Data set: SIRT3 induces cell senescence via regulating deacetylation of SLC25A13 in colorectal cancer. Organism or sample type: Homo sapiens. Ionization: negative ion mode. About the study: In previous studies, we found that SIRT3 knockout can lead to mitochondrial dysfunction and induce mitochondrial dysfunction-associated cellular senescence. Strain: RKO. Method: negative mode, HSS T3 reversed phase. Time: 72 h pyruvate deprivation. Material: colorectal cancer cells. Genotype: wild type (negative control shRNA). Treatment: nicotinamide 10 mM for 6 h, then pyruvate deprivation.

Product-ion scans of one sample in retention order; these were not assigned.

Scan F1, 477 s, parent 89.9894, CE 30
60.991  100
61.995  69
62.996  37
68.926  38
72.016  8
88.010  9
89.990  93

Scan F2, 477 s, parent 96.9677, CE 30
78.957  100
96.968  19

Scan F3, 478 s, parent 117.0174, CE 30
59.012  4
71.048  3
72.007  5
73.028  100
74.023  8
74.031  4
99.007  9
99.924  44
100.924  5
117.017  26

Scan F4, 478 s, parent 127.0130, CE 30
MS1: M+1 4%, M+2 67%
53.954  5
62.058  6
82.028  30
83.049  8
84.044  7
127.013  100

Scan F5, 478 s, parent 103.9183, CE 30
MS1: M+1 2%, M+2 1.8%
59.012  6
70.940  1
72.007  1
72.991  13
74.023  4
75.007  12
87.924  2
103.918  100

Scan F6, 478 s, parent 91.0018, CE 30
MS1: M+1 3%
60.991  36
62.996  100
65.013  25

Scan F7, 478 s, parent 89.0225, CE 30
60.991  49
71.012  4
87.007  1
89.023  100

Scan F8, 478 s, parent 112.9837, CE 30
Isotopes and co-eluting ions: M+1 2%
57.033  3
68.994  100
69.033  26
71.012  3
85.028  19
112.984  4

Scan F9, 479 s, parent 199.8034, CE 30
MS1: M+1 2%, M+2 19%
88.986  7
103.918  10
110.968  12
124.889  3
139.111  3
143.908  5
162.837  63
164.834  56
183.101  2
199.803  100

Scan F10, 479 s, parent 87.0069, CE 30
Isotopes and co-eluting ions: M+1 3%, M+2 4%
52.662  2
53.190  2
56.261  2
59.012  3
69.229  3
69.232  6
76.056  2
87.007  100

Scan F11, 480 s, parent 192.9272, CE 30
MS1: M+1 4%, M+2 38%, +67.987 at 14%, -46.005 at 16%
78.957  6
90.932  100
102.931  8
102.947  6
146.921  9
147.027  5
148.898  15
149.070  29
158.845  87
164.894  18

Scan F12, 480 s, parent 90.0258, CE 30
60.991  22
61.995  18
62.996  10
90.026  100

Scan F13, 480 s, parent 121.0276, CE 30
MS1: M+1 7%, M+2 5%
66.033  1
68.917  1
93.033  1
94.028  18
108.020  1
121.028  100

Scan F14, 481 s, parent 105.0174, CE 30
59.012  15
72.991  34
75.007  36
87.924  21
105.017  100

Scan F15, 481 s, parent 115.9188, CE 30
59.012  6
72.044  4
73.028  100
74.023  6
88.038  3
98.023  4
99.007  9
99.924  41
115.919  54

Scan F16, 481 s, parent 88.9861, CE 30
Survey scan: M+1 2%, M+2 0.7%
59.012  4
60.991  100
61.995  2
69.911  2
71.012  9
87.007  2
88.986  61

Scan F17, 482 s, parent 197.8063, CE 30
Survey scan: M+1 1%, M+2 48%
103.918  14
122.892  4
123.900  2
141.911  6
160.840  33
162.837  86
169.905  3
197.806  100

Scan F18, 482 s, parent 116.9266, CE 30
59.012  2
72.007  1
73.028  41
74.023  2
74.031  1
99.007  4
99.924  15
100.924  2
116.927  100

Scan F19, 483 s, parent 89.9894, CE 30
59.933  8
60.991  73
61.995  75
62.996  48
71.028  8
71.032  10
72.015  14
89.989  100

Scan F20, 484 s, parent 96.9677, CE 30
78.957  100
96.968  18

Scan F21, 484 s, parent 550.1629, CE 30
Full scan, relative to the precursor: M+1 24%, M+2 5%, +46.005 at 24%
135.029  32
150.040  46
267.072  100
268.075  9
282.083  62
283.088  5

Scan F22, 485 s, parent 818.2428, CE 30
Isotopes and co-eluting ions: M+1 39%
135.029  16
150.040  21
267.072  100
268.075  7
282.083  52
283.086  4

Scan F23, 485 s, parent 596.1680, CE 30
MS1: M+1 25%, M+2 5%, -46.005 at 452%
78.957  48
96.968  13
128.034  16
134.045  62
135.030  17
143.044  16
267.072  15
282.083  14
306.076  43
328.044  100

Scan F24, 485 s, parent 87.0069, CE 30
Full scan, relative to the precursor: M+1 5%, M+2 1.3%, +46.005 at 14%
59.012  3
60.886  2
62.145  2
68.393  23
80.230  3
87.007  100

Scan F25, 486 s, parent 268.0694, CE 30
135.029  100
136.034  80
137.034  3

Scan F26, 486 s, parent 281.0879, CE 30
68.014  2
133.014  5
135.029  15
150.040  100
281.088  30

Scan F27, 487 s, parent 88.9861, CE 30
59.012  9
60.991  100
71.012  25
87.007  18
88.986  56

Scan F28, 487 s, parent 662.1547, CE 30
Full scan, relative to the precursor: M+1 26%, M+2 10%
78.957  97
96.968  21
128.033  9
275.106  15
277.121  7
309.094  30
357.088  37
389.060  56
564.178  9
662.154  100

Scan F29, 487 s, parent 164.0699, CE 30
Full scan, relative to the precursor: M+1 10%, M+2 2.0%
72.007  28
91.053  2
147.043  100
148.047  8
164.070  80

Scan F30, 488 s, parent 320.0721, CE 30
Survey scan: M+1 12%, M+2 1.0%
61.987  100
150.040  3
282.083  4

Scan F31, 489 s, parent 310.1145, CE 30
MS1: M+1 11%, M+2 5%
114.054  6
127.942  3
133.014  4
178.072  100
179.076  5
220.005  22
238.016  4
263.995  9
282.006  15
310.115  90

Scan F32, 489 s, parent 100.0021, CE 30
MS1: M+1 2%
57.033  20
59.012  4
71.034  2
72.991  100
73.028  9
100.002  66

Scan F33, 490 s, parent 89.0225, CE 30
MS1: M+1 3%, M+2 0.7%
60.991  9
71.012  3
87.007  1
89.023  100

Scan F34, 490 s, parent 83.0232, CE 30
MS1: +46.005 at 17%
66.957  1
69.454  1
83.023  100

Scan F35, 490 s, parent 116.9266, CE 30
59.012  4
68.970  1
72.007  1
73.028  24
74.023  2
74.031  1
99.007  2
99.924  14
100.924  2
116.927  100

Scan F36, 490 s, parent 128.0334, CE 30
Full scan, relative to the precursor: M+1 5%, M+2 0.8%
82.028  1
84.043  1
85.028  27
101.022  3
128.033  100

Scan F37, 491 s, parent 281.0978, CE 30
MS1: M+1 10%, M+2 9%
61.987  100
88.038  3
133.014  4
135.029  6
150.040  86
218.102  5

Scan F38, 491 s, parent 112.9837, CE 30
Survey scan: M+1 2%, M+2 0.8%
68.994  100
69.033  19
71.012  3
71.023  7
72.007  8
72.991  6
85.028  16
86.023  15
96.007  24
112.984  6

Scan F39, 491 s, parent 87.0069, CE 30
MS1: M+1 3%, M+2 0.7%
59.012  18
61.996  2
85.016  2
87.007  100

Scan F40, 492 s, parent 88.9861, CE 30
59.012  32
60.991  100
71.012  42
87.007  31
88.986  47

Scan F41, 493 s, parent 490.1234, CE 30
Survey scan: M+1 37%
103.918  3
129.921  26
148.940  4
168.981  2
241.003  8
270.005  3
271.014  100
272.019  12
490.124  5

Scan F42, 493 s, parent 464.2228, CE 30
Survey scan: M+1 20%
113.034  11
128.033  6
130.086  72
140.069  5
143.044  13
183.112  15
210.075  15
227.102  100
245.113  35
306.075  6

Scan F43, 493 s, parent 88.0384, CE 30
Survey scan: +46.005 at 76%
50.979  6
59.012  28
60.991  100
68.910  40
71.012  34
88.039  49

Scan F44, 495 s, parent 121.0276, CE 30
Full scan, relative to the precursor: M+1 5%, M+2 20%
66.033  1
79.028  1
82.015  1
94.028  16
108.020  1
121.028  100

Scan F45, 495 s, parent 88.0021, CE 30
59.012  21
60.991  100
70.018  13
70.021  15
71.012  67
72.991  14
76.995  11
88.002  25

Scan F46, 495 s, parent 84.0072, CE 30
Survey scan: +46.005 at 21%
55.017  26
57.992  53
84.007  100

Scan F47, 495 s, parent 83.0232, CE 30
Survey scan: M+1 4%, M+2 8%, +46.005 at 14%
66.957  1
83.023  100

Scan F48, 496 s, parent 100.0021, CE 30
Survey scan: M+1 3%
57.033  37
59.012  5
71.012  3
72.991  100
73.028  21
83.012  3
100.002  88

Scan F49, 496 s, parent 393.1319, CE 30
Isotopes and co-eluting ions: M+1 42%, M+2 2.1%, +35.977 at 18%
61.987  93
78.957  29
96.968  40
109.015  7
113.034  9
115.002  7
130.031  15
174.021  100
218.102  13
244.061  13

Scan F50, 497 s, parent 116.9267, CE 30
59.012  2
67.911  1
71.049  2
73.028  24
74.023  2
87.043  2
99.007  2
99.924  14
100.924  2
116.927  100

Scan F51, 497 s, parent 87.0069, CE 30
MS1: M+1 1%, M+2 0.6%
53.762  3
56.602  3
56.759  3
59.012  5
68.825  9
68.829  8
87.007  100

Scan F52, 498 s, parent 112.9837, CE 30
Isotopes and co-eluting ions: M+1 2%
67.953  3
67.957  5
68.994  100
69.033  10
71.023  6
72.007  6
85.028  12
86.023  10
96.007  14
112.984  7

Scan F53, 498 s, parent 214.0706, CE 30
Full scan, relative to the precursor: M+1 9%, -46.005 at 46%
57.033  14
74.023  35
84.044  12
98.059  45
114.054  58
126.054  78
140.010  14
152.070  11
170.044  100
214.071  37

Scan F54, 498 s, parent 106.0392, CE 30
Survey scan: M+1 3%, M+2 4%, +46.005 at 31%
64.005  3
64.018  9
65.013  26
65.997  19
71.034  1
79.028  1
87.923  1
90.087  1
106.039  100

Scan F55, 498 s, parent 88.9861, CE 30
59.012  23
60.991  71
71.012  100
87.007  55
88.986  49

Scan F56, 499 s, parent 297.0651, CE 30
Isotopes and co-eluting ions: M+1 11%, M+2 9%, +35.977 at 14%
135.029  100
136.034  4
297.064  41

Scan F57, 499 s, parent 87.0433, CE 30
59.012  6
63.500  4
66.477  4
69.416  9
69.420  8
87.043  100

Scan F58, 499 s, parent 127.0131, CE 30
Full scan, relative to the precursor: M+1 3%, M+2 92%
71.036  4
82.028  35
83.048  5
84.044  12
85.028  5
85.039  31
85.991  4
86.023  22
127.013  100

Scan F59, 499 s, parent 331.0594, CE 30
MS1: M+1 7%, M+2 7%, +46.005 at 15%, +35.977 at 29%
57.974  100
78.957  15
96.968  37
128.033  2
156.065  3
181.060  5
185.055  8
203.081  8
233.091  6
314.115  2

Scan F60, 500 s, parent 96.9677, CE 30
78.957  100
96.968  18

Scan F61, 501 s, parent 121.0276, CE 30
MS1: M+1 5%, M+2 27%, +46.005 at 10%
61.986  1
65.997  1
66.033  1
67.028  1
79.028  1
82.015  1
93.033  1
94.028  16
108.020  1
121.028  100

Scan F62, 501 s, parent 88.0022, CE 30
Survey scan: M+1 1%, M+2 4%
59.012  68
60.991  91
71.012  100
72.992  13
88.002  100

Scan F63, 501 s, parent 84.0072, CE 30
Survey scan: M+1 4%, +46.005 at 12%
55.017  21
57.992  100

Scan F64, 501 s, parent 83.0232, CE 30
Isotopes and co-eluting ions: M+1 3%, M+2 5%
81.033  2
83.023  100

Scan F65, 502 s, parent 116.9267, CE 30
59.012  1
71.048  2
72.007  1
73.028  24
74.023  2
90.008  1
99.007  3
99.924  14
100.924  2
116.927  100

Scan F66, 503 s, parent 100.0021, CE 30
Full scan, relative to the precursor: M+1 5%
55.017  2
57.033  37
58.028  3
59.012  9
71.012  4
72.991  79
73.028  19
83.012  2
94.116  2
100.002  100

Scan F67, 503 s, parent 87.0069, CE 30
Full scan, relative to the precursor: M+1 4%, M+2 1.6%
51.740  3
52.308  2
58.918  2
62.651  2
69.708  9
79.833  2
87.007  100

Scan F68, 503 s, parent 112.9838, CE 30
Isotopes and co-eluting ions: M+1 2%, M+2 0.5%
68.994  100
69.033  8
71.023  2
72.007  3
85.028  7
86.023  7
96.007  4
112.984  5

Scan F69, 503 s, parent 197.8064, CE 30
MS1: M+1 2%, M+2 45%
61.987  6
74.023  4
103.918  19
122.892  3
123.900  4
141.911  11
155.106  3
160.840  31
162.837  80
197.806  100

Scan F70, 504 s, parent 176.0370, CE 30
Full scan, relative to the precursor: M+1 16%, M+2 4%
70.028  3
84.044  34
98.023  100
99.026  3
128.033  96
129.037  3
132.047  4
176.037  71

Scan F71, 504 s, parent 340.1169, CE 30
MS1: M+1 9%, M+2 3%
61.987  100
164.834  2

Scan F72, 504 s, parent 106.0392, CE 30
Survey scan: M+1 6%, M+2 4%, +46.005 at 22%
64.005  4
64.017  10
65.013  26
65.997  12
79.028  1
87.923  2
89.924  1
103.918  1
106.039  100

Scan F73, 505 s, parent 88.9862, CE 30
59.012  65
60.991  25
71.012  100
87.007  100
88.986  25

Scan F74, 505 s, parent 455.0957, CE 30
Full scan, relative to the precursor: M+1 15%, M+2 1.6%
78.957  48
96.968  100
138.978  5
199.000  13
212.081  2
213.015  12
241.072  6
255.088  10
455.096  25

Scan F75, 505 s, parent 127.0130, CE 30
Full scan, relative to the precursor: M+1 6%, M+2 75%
61.023  5
71.035  7
82.028  33
83.012  6
84.044  11
85.039  26
86.023  9
98.023  11
100.038  6
127.013  100

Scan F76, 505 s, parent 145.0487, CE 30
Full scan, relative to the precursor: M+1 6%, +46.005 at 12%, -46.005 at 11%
81.033  5
83.048  85
101.059  100
102.033  10
102.054  5
102.062  4
115.919  10
118.039  17
119.023  10
145.049  54

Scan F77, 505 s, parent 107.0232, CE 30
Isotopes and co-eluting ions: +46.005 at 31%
64.005  12
65.013  100
65.997  65
68.022  15
68.026  3
90.008  11
107.023  27

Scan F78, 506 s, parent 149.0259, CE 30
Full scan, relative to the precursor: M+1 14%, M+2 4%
65.997  4
101.023  32
108.055  5
120.018  5
121.027  25
122.023  5
123.018  8
133.014  4
134.022  5
149.025  100

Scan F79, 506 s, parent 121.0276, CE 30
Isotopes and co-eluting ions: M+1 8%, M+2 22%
65.997  1
66.033  1
67.028  1
79.028  2
82.015  1
93.033  1
94.028  17
95.023  1
108.020  1
121.028  100

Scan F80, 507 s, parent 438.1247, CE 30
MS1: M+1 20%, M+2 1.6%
61.987  100
96.968  6
143.044  2
160.840  3
306.075  3

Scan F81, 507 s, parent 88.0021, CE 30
59.012  24
59.955  11
60.991  47
71.012  100
88.002  55

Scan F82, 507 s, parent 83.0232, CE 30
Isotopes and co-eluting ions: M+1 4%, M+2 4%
82.952  11
83.023  100

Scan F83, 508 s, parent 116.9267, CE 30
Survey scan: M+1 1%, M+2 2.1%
59.012  1
71.048  1
73.028  21
74.023  2
74.031  1
90.008  1
99.007  2
99.924  14
100.924  2
116.927  100

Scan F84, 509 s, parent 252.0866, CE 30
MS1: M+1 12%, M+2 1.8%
61.987  29
88.039  79
103.918  42
106.942  13
119.048  16
136.075  8
146.044  17
180.065  7
208.096  26
252.086  100

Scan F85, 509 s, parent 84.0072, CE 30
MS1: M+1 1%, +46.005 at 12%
55.017  26
57.033  33
57.983  19
57.992  100
71.030  18
84.007  72

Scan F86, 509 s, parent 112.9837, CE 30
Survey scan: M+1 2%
68.994  100
69.033  6
72.007  4
85.027  5
86.023  4
96.007  5
112.983  4

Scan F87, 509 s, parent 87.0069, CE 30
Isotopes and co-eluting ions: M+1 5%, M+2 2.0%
58.128  2
59.012  7
67.651  23
67.655  4
71.268  1
84.223  1
87.007  100

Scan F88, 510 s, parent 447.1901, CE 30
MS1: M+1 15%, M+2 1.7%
74.023  18
104.033  32
129.065  50
141.101  8
331.180  8
360.158  8
385.190  23
417.180  56
418.181  9
447.190  100

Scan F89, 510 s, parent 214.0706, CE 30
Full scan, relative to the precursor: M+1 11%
61.987  25
98.059  19
99.043  20
122.892  64
124.039  45
126.054  100
170.044  72
170.081  38
186.896  79
214.071  37

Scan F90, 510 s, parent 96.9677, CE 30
78.957  100
96.968  18

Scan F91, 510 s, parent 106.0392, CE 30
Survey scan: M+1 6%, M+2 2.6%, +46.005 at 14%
64.005  4
64.018  11
65.013  28
65.997  10
79.028  1
87.923  2
106.039  100

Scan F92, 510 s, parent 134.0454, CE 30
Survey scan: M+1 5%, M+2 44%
65.013  2
65.997  1
92.024  15
107.034  18
134.045  100

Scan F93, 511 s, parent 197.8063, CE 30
61.987  4
103.918  10
122.892  4
123.900  3
141.910  7
153.898  2
160.840  27
162.837  80
169.905  2
197.806  100

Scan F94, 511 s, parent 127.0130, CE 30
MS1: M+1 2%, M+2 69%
64.888  5
68.946  5
82.028  22
84.044  9
85.039  29
86.023  12
127.013  100

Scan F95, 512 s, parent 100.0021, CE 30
57.033  37
58.028  5
59.012  10
59.023  2
71.012  3
72.991  49
73.028  17
83.012  4
83.023  2
100.002  100

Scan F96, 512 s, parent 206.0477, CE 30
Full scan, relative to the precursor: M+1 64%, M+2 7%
86.023  73
98.059  80
125.871  75
142.049  66
157.861  50
160.841  25
161.848  30
164.037  59
191.024  34
206.048  100

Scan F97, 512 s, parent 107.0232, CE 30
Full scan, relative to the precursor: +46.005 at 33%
64.005  13
65.013  100
65.997  60
90.008  6
107.023  26

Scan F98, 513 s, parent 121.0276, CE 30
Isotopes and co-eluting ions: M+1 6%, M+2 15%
65.997  1
66.033  1
67.028  1
79.028  2
82.016  1
93.032  1
94.028  17
95.023  1
108.020  1
121.028  100

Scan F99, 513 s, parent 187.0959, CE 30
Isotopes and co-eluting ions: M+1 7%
59.012  9
61.987  14
99.924  23
115.919  15
116.927  9
125.095  100
141.866  58
144.101  9
159.877  33
187.096  86

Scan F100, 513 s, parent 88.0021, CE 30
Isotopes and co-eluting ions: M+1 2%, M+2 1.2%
59.012  55
60.991  16
60.994  11
62.010  12
69.885  12
69.888  22
71.012  100
88.002  27
